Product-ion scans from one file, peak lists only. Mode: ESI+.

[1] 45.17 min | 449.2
287.1 : 1000

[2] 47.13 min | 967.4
967.4 : 1000 / 945.2 : 35 / 857.7 : 20 / 921.9 : 18 / 908.6 : 16 / 480.2 : 14 / 661.9 : 11 / 938.6 : 9 / 882.7 : 8 / 685.5 : 8 / 356.3 : 7 / 946.9 : 7

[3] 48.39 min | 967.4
967.4 : 1000 / 437.2 : 51 / 828.7 : 36 / 896.2 : 25 / 624.2 : 21 / 583.2 : 17 / 412.5 : 15

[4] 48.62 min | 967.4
967.4 : 1000 / 856.6 : 81 / 660.2 : 35 / 708.4 : 20 / 920.1 : 14

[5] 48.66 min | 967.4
967.4 : 1000 / 905.2 : 59 / 936.4 : 39 / 366.1 : 29 / 644.4 : 29 / 913.8 : 18 / 370.8 : 16 / 948.9 : 6

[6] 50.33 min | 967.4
967.5 : 1000 / 938.4 : 62 / 542.5 : 58 / 920.6 : 55 / 616.2 : 46 / 631.3 : 38

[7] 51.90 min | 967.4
967.4 : 1000 / 804.7 : 45 / 948.6 : 12 / 863.7 : 8 / 868.8 : 6

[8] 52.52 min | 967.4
967.4 : 1000 / 924.6 : 21

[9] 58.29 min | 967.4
967.4 : 1000 / 938.9 : 510 / 625.0 : 139

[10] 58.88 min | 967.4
967.4 : 1000 / 840.6 : 612 / 574.4 : 250

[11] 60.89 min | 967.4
967.4 : 1000 / 966.4 : 297

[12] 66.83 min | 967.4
967.4 : 1000 / 894.4 : 305 / 850.0 : 292 / 805.4 : 226

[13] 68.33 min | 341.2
323.2 : 1000 / 135.0 : 55 / 305.2 : 50 / 247.3 : 46 / 120.9 : 42 / 245.2 : 42 / 169.1 : 38 / 211.0 : 26 / 175.1 : 24 / 299.2 : 24 / 203.2 : 23 / 253.1 : 23

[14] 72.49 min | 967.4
967.5 : 1000 / 763.5 : 104 / 928.9 : 96 / 873.8 : 75 / 889.8 : 41

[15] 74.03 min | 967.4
967.4 : 1000 / 505.7 : 139

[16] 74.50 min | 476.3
335.3 : 1000 / 458.1 : 54

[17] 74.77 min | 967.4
967.4 : 1000 / 537.3 : 133 / 948.8 : 87

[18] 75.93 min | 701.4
539.4 : 1000 / 365.3 : 41 / 540.5 : 38 / 347.1 : 28 / 421.2 : 22

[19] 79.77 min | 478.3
337.3 : 1000 / 460.2 : 39

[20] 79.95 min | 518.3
184.1 : 1000 / 500.4 : 510

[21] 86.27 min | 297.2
279.2 : 1000 / 239.1 : 126 / 197.1 : 55 / 237.3 : 47 / 233.3 : 43 / 243.2 : 42 / 251.1 : 38 / 211.1 : 33 / 253.2 : 31 / 123.0 : 31 / 171.2 : 31 / 261.2 : 30 / 108.8 : 29 / 221.3 : 29 / 139.1 : 29 / 169.0 : 28 / 94.8 : 27 / 153.0 : 25 / 203.2 : 25 / 135.0 : 21 / 183.1 : 20

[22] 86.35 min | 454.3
436.3 : 1000 / 313.3 : 688 / 393.3 : 35 / 282.4 : 29

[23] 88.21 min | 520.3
184.0 : 1000 / 502.5 : 598

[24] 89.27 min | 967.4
967.4 : 1000 / 594.5 : 117 / 567.8 : 87

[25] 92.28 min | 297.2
279.2 : 1000 / 239.2 : 108 / 139.0 : 82 / 221.2 : 62 / 197.0 : 48 / 237.2 : 38 / 153.0 : 34 / 251.1 : 30 / 261.2 : 30 / 96.9 : 23 / 123.2 : 20

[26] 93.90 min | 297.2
279.2 : 1000 / 239.2 : 123 / 139.1 : 53 / 197.1 : 44 / 153.0 : 42 / 237.3 : 33 / 221.2 : 31

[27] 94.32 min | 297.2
279.2 : 1000 / 239.2 : 119 / 138.9 : 75 / 197.0 : 52 / 152.9 : 43 / 237.1 : 32 / 221.1 : 30 / 261.2 : 22 / 203.1 : 22 / 169.2 : 21

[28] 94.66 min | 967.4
967.4 : 1000 / 906.4 : 104 / 416.4 : 38 / 539.4 : 35 / 679.0 : 15

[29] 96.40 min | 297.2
279.2 : 1000 / 239.2 : 181 / 139.0 : 130 / 197.0 : 91 / 261.1 : 60 / 221.1 : 56 / 253.1 : 34 / 97.0 : 27 / 219.2 : 26 / 95.0 : 26 / 169.0 : 24 / 167.2 : 23 / 109.0 : 23 / 185.2 : 22 / 152.9 : 22

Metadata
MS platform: LTQ-FT
